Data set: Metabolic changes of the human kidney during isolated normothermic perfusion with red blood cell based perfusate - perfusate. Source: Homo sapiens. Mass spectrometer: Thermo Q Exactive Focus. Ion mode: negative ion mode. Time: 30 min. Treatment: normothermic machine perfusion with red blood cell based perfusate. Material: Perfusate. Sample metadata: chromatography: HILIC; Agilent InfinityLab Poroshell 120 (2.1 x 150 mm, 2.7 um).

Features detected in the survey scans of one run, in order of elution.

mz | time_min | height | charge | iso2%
111.008 | 14.78 | 6.3e4 | - | -
156.895 | 14.78 | 3.2e4 | - | -
78.958 | 14.79 | 2.1e5 | - | -
125.900 | 14.79 | 4.2e4 | - | -
175.022 | 14.79 | 3.4e4 | - | -
78.958 | 14.81 | 2.2e5 | - | -
174.907 | 14.82 | 4.0e4 | - | -
92.034 | 14.82 | 2.1e5 | - | -
175.016 | 14.84 | 1.6e5 | - | -
111.009 | 14.85 | 7.1e4 | - | -
174.895 | 14.87 | 2.0e5 | - | -
76.970 | 14.87 | 5.4e4 | - | -
174.892 | 14.88 | 1.3e5 | - | -
175.006 | 14.88 | 4.3e4 | - | -
96.977 | 14.88 | 8.2e4 | - | -
78.959 | 14.89 | 1.4e5 | - | -
119.070 | 14.89 | 5.3e4 | - | -
119.000 | 14.89 | 5.2e4 | - | -
174.894 | 14.90 | 2.0e5 | - | -
174.907 | 14.91 | 4.0e4 | - | -
78.958 | 14.92 | 1.9e5 | - | -
174.898 | 14.92 | 8.2e4 | - | -
115.007 | 14.94 | 2.3e5 | - | -
78.958 | 14.97 | 1.0e5 | - | -
175.020 | 14.97 | 1.7e5 | - | -
358.906 | 14.97 | 4.7e4 | - | -
174.895 | 14.98 | 1.9e5 | - | -
119.000 | 14.98 | 5.2e4 | - | -
145.050 | 15.00 | 3.3e4 | - | -
76.970 | 15.00 | 5.8e4 | - | -
78.958 | 15.01 | 1.7e5 | - | -
175.017 | 15.02 | 1.9e5 | - | -
174.893 | 15.03 | 1.8e5 | - | -
115.007 | 15.04 | 2.2e5 | - | -
125.900 | 15.05 | 3.8e4 | - | -
76.970 | 15.07 | 5.9e4 | - | -
78.958 | 15.08 | 2.0e5 | - | -
175.005 | 15.10 | 3.4e4 | - | -
78.958 | 15.11 | 1.9e5 | - | -
111.000 | 15.13 | 5.3e4 | - | -
85.029 | 15.13 | 5.4e4 | - | -
228.009 | 15.14 | 3.0e4 | - | -
115.007 | 15.16 | 2.2e5 | 1 | -
119.070 | 15.19 | 5.6e4 | - | -
175.019 | 15.19 | 1.9e5 | - | -
175.005 | 15.20 | 3.7e4 | - | -
115.007 | 15.25 | 2.2e5 | - | -
174.908 | 15.28 | 3.5e4 | - | -
78.958 | 15.28 | 1.9e5 | - | -
174.894 | 15.28 | 1.8e5 | - | -
118.999 | 15.28 | 5.1e4 | - | -
96.977 | 15.29 | 8.9e4 | - | -
174.899 | 15.29 | 7.0e4 | - | -
78.958 | 15.31 | 1.8e5 | - | -
117.056 | 15.31 | 3.1e4 | - | -
76.970 | 15.33 | 6.7e4 | - | -
78.958 | 15.34 | 1.9e5 | - | -
583.974 | 15.35 | 5.5e4 | - | -
175.005 | 15.35 | 3.5e4 | - | -
98.967 | 15.37 | 4.6e4 | - | -
136.991 | 15.38 | 5.7e4 | - | -
140.986 | 15.38 | 8.6e4 | - | -
78.959 | 15.41 | 1.2e5 | - | -
175.017 | 15.42 | 1.8e5 | - | -
172.088 | 15.42 | 3.1e4 | - | -
196.903 | 15.44 | 3.3e4 | - | -
125.900 | 15.45 | 4.0e4 | - | -
78.958 | 15.48 | 1.9e5 | - | -
76.970 | 15.48 | 6.0e4 | - | -
119.069 | 15.48 | 5.8e4 | - | -
174.893 | 15.49 | 1.6e5 | - | -
174.899 | 15.49 | 5.4e4 | - | -
125.900 | 15.55 | 3.7e4 | - | -
92.034 | 15.56 | 2.3e5 | - | -
78.958 | 15.56 | 1.8e5 | - | -
76.970 | 15.57 | 6.5e4 | - | -
118.999 | 15.57 | 4.4e4 | - | -
151.040 | 15.59 | 4.7e4 | - | -
196.903 | 15.59 | 3.8e4 | - | -
221.066 | 15.60 | 3.3e4 | - | -
117.056 | 15.61 | 3.4e4 | - | -
78.959 | 15.63 | 1.2e5 | - | -
76.970 | 15.63 | 6.6e4 | - | -
136.991 | 15.63 | 6.4e4 | - | -
78.958 | 15.65 | 1.8e5 | - | -
175.018 | 15.65 | 1.8e5 | - | -
174.892 | 15.66 | 1.4e5 | - | -
78.958 | 15.67 | 1.7e5 | - | -
196.903 | 15.67 | 3.5e4 | - | -
125.900 | 15.69 | 3.5e4 | - | -
179.056 | 15.71 | 3.4e4 | - | -
78.958 | 15.73 | 1.9e5 | - | -
174.892 | 15.73 | 7.4e4 | - | -
196.903 | 15.75 | 3.3e4 | - | -
175.005 | 15.76 | 3.4e4 | - | -
175.019 | 15.80 | 1.7e5 | - | -
119.070 | 15.80 | 5.3e4 | - | -
76.970 | 15.81 | 6.8e4 | - | -
125.900 | 15.81 | 3.2e4 | - | -
174.893 | 15.82 | 1.6e5 | - | -
196.903 | 15.94 | 4.2e4 | - | -
125.900 | 15.95 | 3.6e4 | - | -
122.025 | 15.97 | 3.8e4 | - | -
174.893 | 15.98 | 1.5e5 | - | -
118.999 | 15.98 | 4.6e4 | - | -
78.958 | 15.98 | 1.7e5 | - | -
173.104 | 15.99 | 2.6e5 | - | -
131.082 | 15.99 | 1.8e5 | - | -
111.009 | 16.00 | 7.2e4 | - | -
140.120 | 16.00 | 5.3e4 | - | -
174.907 | 16.00 | 4.3e4 | - | -
125.900 | 16.02 | 3.9e4 | - | -
78.959 | 16.04 | 1.0e5 | - | -
78.958 | 16.06 | 1.6e5 | - | -
185.140 | 16.07 | 8.1e4 | - | -
183.130 | 16.07 | 1.5e5 | - | -
196.903 | 16.08 | 4.7e4 | - | -
115.007 | 16.09 | 2.2e5 | - | -
113.024 | 16.10 | 3.1e4 | - | -
174.893 | 16.11 | 1.4e5 | - | -
76.970 | 16.11 | 6.5e4 | - | -
175.017 | 16.12 | 1.6e5 | - | -
119.069 | 16.12 | 5.3e4 | - | -
156.895 | 16.12 | 3.8e4 | - | -
174.899 | 16.14 | 4.3e4 | - | -
78.958 | 16.15 | 1.5e5 | - | -
136.991 | 16.16 | 6.4e4 | - | -
76.970 | 16.17 | 5.6e4 | - | -
78.958 | 16.18 | 1.6e5 | - | -
76.970 | 16.20 | 6.8e4 | - | -
136.991 | 16.20 | 5.8e4 | - | -
174.893 | 16.22 | 1.5e5 | - | -
174.895 | 16.23 | 1.6e5 | - | -
119.000 | 16.23 | 5.4e4 | - | -
78.958 | 16.27 | 1.8e5 | - | -
175.016 | 16.27 | 1.4e5 | - | -
174.892 | 16.27 | 1.3e5 | - | -
146.101 | 16.27 | 6.5e4 | - | -
174.907 | 16.29 | 3.1e4 | - | -
174.892 | 16.30 | 1.1e5 | - | -
96.977 | 16.30 | 8.4e4 | - | -
78.958 | 16.33 | 1.4e5 | - | -
175.018 | 16.36 | 1.6e5 | - | -
119.069 | 16.36 | 5.6e4 | - | -
175.005 | 16.36 | 3.5e4 | - | -
174.893 | 16.40 | 1.5e5 | - | -
125.900 | 16.40 | 3.6e4 | - | -
187.097 | 16.40 | 3.0e4 | - | -
175.020 | 16.41 | 1.1e5 | - | -
119.071 | 16.41 | 3.9e4 | - | -
125.900 | 16.43 | 3.8e4 | - | -
78.958 | 16.45 | 1.6e5 | - | -
131.071 | 16.47 | 5.8e4 | - | -
174.895 | 16.49 | 1.6e5 | - | -
119.000 | 16.49 | 5.3e4 | - | -
78.958 | 16.53 | 1.4e5 | - | -
175.018 | 16.55 | 1.5e5 | - | -
119.070 | 16.55 | 5.3e4 | - | -
78.958 | 16.56 | 1.4e5 | - | -
174.893 | 16.56 | 1.4e5 | - | -
118.999 | 16.57 | 5.3e4 | - | -
224.096 | 16.58 | 6.2e4 | - | -
125.900 | 16.61 | 3.1e4 | - | -
78.958 | 16.62 | 1.2e5 | - | -
76.970 | 16.63 | 6.7e4 | - | -
174.891 | 16.64 | 5.6e4 | - | -
174.908 | 16.64 | 3.4e4 | - | -
175.006 | 16.64 | 3.3e4 | - | -
78.958 | 16.65 | 1.5e5 | - | -
125.900 | 16.66 | 3.1e4 | - | -
175.018 | 16.67 | 1.5e5 | - | -
140.986 | 16.67 | 9.0e4 | - | -
174.899 | 16.67 | 5.3e4 | - | -
393.877 | 16.67 | 3.2e4 | - | -
119.069 | 16.67 | 5.4e4 | - | -
174.893 | 16.70 | 1.5e5 | - | -
118.999 | 16.70 | 5.5e4 | - | -
175.020 | 16.71 | 1.3e5 | - | -
78.958 | 16.72 | 1.6e5 | - | -
129.019 | 16.73 | 2.7e5 | - | -
115.007 | 16.73 | 2.0e5 | 1 | -
125.900 | 16.74 | 3.6e4 | - | -
76.970 | 16.77 | 6.9e4 | - | -
78.958 | 16.78 | 1.5e5 | - | -
175.017 | 16.79 | 1.4e5 | - | -
174.894 | 16.80 | 1.6e5 | - | -
228.009 | 16.82 | 3.1e4 | - | -
125.900 | 16.82 | 3.5e4 | - | -
175.018 | 16.84 | 1.5e5 | - | -
119.069 | 16.87 | 5.3e4 | - | -
78.958 | 16.91 | 1.6e5 | - | -
174.894 | 16.93 | 1.5e5 | - | -
119.000 | 16.93 | 5.2e4 | - | -
175.019 | 16.95 | 1.4e5 | - | -
119.070 | 16.95 | 5.2e4 | - | -
162.982 | 16.98 | 8.3e4 | - | -
174.893 | 16.99 | 1.4e5 | - | -
140.986 | 16.99 | 8.7e4 | - | -
174.895 | 17.00 | 1.5e5 | - | -
174.899 | 17.02 | 4.3e4 | - | -
174.892 | 17.03 | 9.9e4 | - | -
118.999 | 17.03 | 4.5e4 | - | -
434.832 | 17.03 | 3.8e4 | - | -
374.865 | 17.03 | 3.4e4 | - | -
138.019 | 17.08 | 7.6e4 | - | -
76.970 | 17.10 | 5.8e4 | - | -
119.070 | 17.10 | 5.0e4 | - | -
78.959 | 17.13 | 1.4e5 | - | -
131.071 | 17.13 | 5.5e4 | - | -
105.019 | 17.15 | 1.3e5 | - | -
174.897 | 17.16 | 8.4e4 | - | -
229.001 | 17.17 | 8.3e4 | - | -
119.070 | 17.17 | 5.4e4 | - | -
92.034 | 17.18 | 2.5e5 | - | -
78.958 | 17.19 | 1.5e5 | - | -
101.024 | 17.20 | 1.3e5 | - | -
76.970 | 17.20 | 7.1e4 | - | -
111.009 | 17.21 | 7.6e4 | - | -
78.958 | 17.22 | 1.4e5 | - | -
175.017 | 17.23 | 1.4e5 | - | -
119.069 | 17.23 | 5.4e4 | - | -
125.900 | 17.23 | 3.8e4 | - | -
174.895 | 17.28 | 1.5e5 | - | -
119.000 | 17.28 | 5.3e4 | - | -
175.020 | 17.31 | 1.4e5 | - | -
174.891 | 17.31 | 5.7e4 | - | -
119.070 | 17.31 | 5.2e4 | - | -
78.958 | 17.32 | 1.5e5 | - | -
119.000 | 17.32 | 5.2e4 | - | -
125.900 | 17.34 | 3.1e4 | - | -
256.871 | 17.35 | 5.9e4 | - | -
174.907 | 17.35 | 3.2e4 | - | -
78.958 | 17.36 | 1.3e5 | - | -
96.977 | 17.39 | 1.0e5 | - | -
115.007 | 17.41 | 1.9e5 | - | -
125.900 | 17.41 | 3.0e4 | - | -
175.018 | 17.44 | 1.4e5 | - | -
119.069 | 17.44 | 5.6e4 | - | -
130.060 | 17.45 | 3.0e4 | - | -
76.970 | 17.47 | 7.5e4 | - | -
174.895 | 17.48 | 1.4e5 | - | -
78.958 | 17.49 | 1.5e5 | - | -
92.034 | 17.50 | 2.4e5 | - | -
175.017 | 17.50 | 1.4e5 | - | -
119.069 | 17.50 | 5.7e4 | - | -
125.900 | 17.50 | 3.2e4 | - | -
119.000 | 17.52 | 5.3e4 | - | -
175.020 | 17.54 | 1.3e5 | - | -
119.070 | 17.54 | 5.2e4 | - | -
76.970 | 17.56 | 6.9e4 | - | -
174.895 | 17.56 | 1.4e5 | - | -
78.958 | 17.57 | 1.4e5 | - | -
105.019 | 17.58 | 1.4e5 | - | -
92.034 | 17.59 | 2.5e5 | - | -
92.034 | 17.62 | 2.5e5 | - | -
78.958 | 17.62 | 1.4e5 | - | -
119.069 | 17.62 | 5.1e4 | - | -
115.007 | 17.64 | 1.8e5 | - | -
175.017 | 17.65 | 1.4e5 | - | -
78.958 | 17.66 | 1.5e5 | - | -
143.071 | 17.66 | 7.7e4 | - | -
174.899 | 17.66 | 5.3e4 | - | -
119.000 | 17.69 | 5.4e4 | - | -
175.020 | 17.71 | 1.2e5 | - | -
119.000 | 17.71 | 4.9e4 | - | -
130.060 | 17.72 | 3.2e4 | - | -
78.958 | 17.74 | 1.5e5 | - | -
115.007 | 17.74 | 1.7e5 | - | -
76.970 | 17.75 | 6.6e4 | - | -
174.894 | 17.77 | 1.4e5 | - | -
119.000 | 17.77 | 5.3e4 | - | -
115.007 | 17.78 | 1.8e5 | - | -
118.999 | 17.79 | 4.5e4 | - | -
125.900 | 17.82 | 3.2e4 | - | -
78.958 | 17.83 | 1.4e5 | - | -
156.012 | 17.85 | 6.1e4 | - | -
174.899 | 17.87 | 4.4e4 | - | -
78.958 | 17.88 | 1.5e5 | - | -
119.069 | 17.88 | 5.4e4 | - | -
125.900 | 17.89 | 3.1e4 | - | -
175.018 | 17.91 | 1.4e5 | - | -
174.892 | 17.91 | 7.6e4 | - | -
236.971 | 17.91 | 3.9e4 | - | -
76.970 | 17.92 | 6.0e4 | - | -
76.970 | 17.95 | 6.3e4 | - | -
76.970 | 17.99 | 6.8e4 | - | -
78.958 | 18.00 | 1.5e5 | - | -
174.892 | 18.01 | 1.0e5 | - | -
119.069 | 18.01 | 5.8e4 | - | -
175.019 | 18.02 | 1.3e5 | - | -
174.895 | 18.04 | 1.3e5 | - | -
119.000 | 18.04 | 5.2e4 | - | -
151.061 | 18.07 | 5.1e4 | - | -
174.893 | 18.08 | 1.1e5 | - | -
174.899 | 18.08 | 3.9e4 | - | -
78.958 | 18.10 | 1.5e5 | - | -
167.987 | 18.15 | 4.6e4 | - | -
74.033 | 18.19 | 4.0e4 | - | -
119.070 | 18.20 | 4.4e4 | - | -
175.017 | 18.24 | 1.2e5 | - | -
174.893 | 18.27 | 1.1e5 | - | -
360.958 | 18.27 | 8.1e4 | - | -
118.999 | 18.27 | 4.6e4 | - | -
174.899 | 18.27 | 3.9e4 | - | -
78.958 | 18.27 | 1.4e5 | - | -
117.056 | 18.29 | 4.1e4 | - | -
119.070 | 18.30 | 5.1e4 | - | -
119.001 | 18.30 | 4.8e4 | - | -
174.893 | 18.33 | 8.8e4 | - | -
78.958 | 18.34 | 1.2e5 | - | -
174.894 | 18.40 | 1.1e5 | - | -
142.996 | 18.40 | 6.6e4 | - | -
118.999 | 18.40 | 5.3e4 | - | -
122.025 | 18.43 | 3.4e4 | - | -
276.887 | 18.44 | 4.8e4 | - | -
420.924 | 18.46 | 3.4e4 | - | -
92.034 | 18.47 | 2.5e5 | - | -
175.020 | 18.47 | 9.7e4 | - | -
174.897 | 18.47 | 6.4e4 | - | -
174.899 | 18.50 | 3.6e4 | - | -
749.125 | 18.51 | 3.7e4 | - | -
125.900 | 18.51 | 3.2e4 | - | -
173.072 | 18.52 | 6.2e4 | - | -
276.879 | 18.52 | 7.7e4 | - | -
324.937 | 18.53 | 7.5e4 | - | -
76.970 | 18.53 | 7.4e4 | - | -
120.035 | 18.55 | 1.6e5 | - | -
168.980 | 18.57 | 1.5e5 | - | -
119.070 | 18.60 | 4.8e4 | - | -
125.900 | 18.60 | 4.4e4 | - | -
245.015 | 18.60 | 1.0e5 | - | -
111.009 | 18.60 | 6.4e4 | - | -
334.848 | 18.61 | 2.0e5 | - | -
114.936 | 18.61 | 4.0e4 | - | -
130.060 | 18.61 | 3.3e4 | - | -
228.004 | 18.62 | 1.0e5 | - | -
122.025 | 18.62 | 3.9e4 | - | -
174.895 | 18.64 | 9.2e4 | - | -
119.001 | 18.64 | 5.5e4 | - | -
412.826 | 18.64 | 3.7e4 | - | -
76.970 | 18.66 | 8.3e4 | - | -
174.899 | 18.66 | 3.1e4 | - | -
384.903 | 18.68 | 3.2e4 | - | -
174.893 | 18.69 | 7.1e4 | - | -
430.836 | 18.69 | 5.9e4 | - | -
467.047 | 18.69 | 3.9e4 | - | -
342.947 | 18.70 | 4.7e4 | - | -
119.070 | 18.71 | 5.0e4 | - | -
148.973 | 18.71 | 4.0e4 | - | -
202.035 | 18.71 | 4.0e4 | - | -
125.900 | 18.71 | 3.4e4 | - | -
171.102 | 18.72 | 1.4e5 | - | -
253.933 | 18.72 | 1.0e5 | - | -
335.848 | 18.72 | 4.0e4 | - | -
356.907 | 18.74 | 4.9e4 | - | -
372.867 | 18.74 | 4.6e4 | - | -
157.005 | 18.75 | 1.1e5 | - | -
314.897 | 18.75 | 3.7e4 | - | -
368.944 | 18.76 | 6.9e4 | - | -
372.970 | 18.76 | 3.1e4 | - | -
293.997 | 18.77 | 3.6e4 | - | -
352.858 | 18.78 | 2.9e5 | - | -
196.895 | 18.78 | 8.8e4 | - | -
76.970 | 18.78 | 8.2e4 | - | -
236.920 | 18.78 | 8.1e4 | - | -
158.952 | 18.78 | 3.5e4 | - | -
306.926 | 18.79 | 3.5e4 | - | -
140.986 | 18.79 | 1.1e5 | - | -
390.877 | 18.80 | 5.9e4 | - | -
76.970 | 18.81 | 8.5e4 | - | -
136.991 | 18.81 | 7.2e4 | - | -
254.938 | 18.81 | 4.7e4 | - | -
235.922 | 18.83 | 1.1e5 | - | -
79.956 | 18.83 | 3.1e4 | - | -
76.970 | 18.83 | 7.7e4 | - | -
313.900 | 18.83 | 4.7e4 | - | -
119.069 | 18.85 | 5.3e4 | - | -
167.983 | 18.86 | 2.2e5 | - | -
294.993 | 18.86 | 1.1e5 | - | -
288.082 | 18.86 | 6.4e4 | - | -
353.859 | 18.86 | 5.6e4 | - | -
341.999 | 18.86 | 3.1e4 | - | -
294.890 | 18.87 | 1.5e5 | - | -
408.888 | 18.87 | 9.8e4 | - | -
96.960 | 18.87 | 9.7e4 | - | -
118.999 | 18.88 | 4.9e4 | - | -
76.970 | 18.89 | 8.5e4 | - | -
331.910 | 18.89 | 7.7e4 | - | -
125.900 | 18.89 | 4.5e4 | - | -
163.024 | 18.89 | 4.1e4 | - | -
428.911 | 18.89 | 3.9e4 | - | -
332.084 | 18.90 | 1.6e5 | - | -
254.931 | 18.90 | 6.8e4 | - | -
122.033 | 18.90 | 3.2e4 | - | -
140.986 | 18.90 | 1.1e5 | - | -
298.894 | 18.90 | 4.3e4 | - | -
78.958 | 18.91 | 8.1e4 | - | -
119.069 | 18.91 | 5.3e4 | - | -
76.970 | 18.93 | 9.0e4 | - | -
175.018 | 18.95 | 5.2e4 | - | -
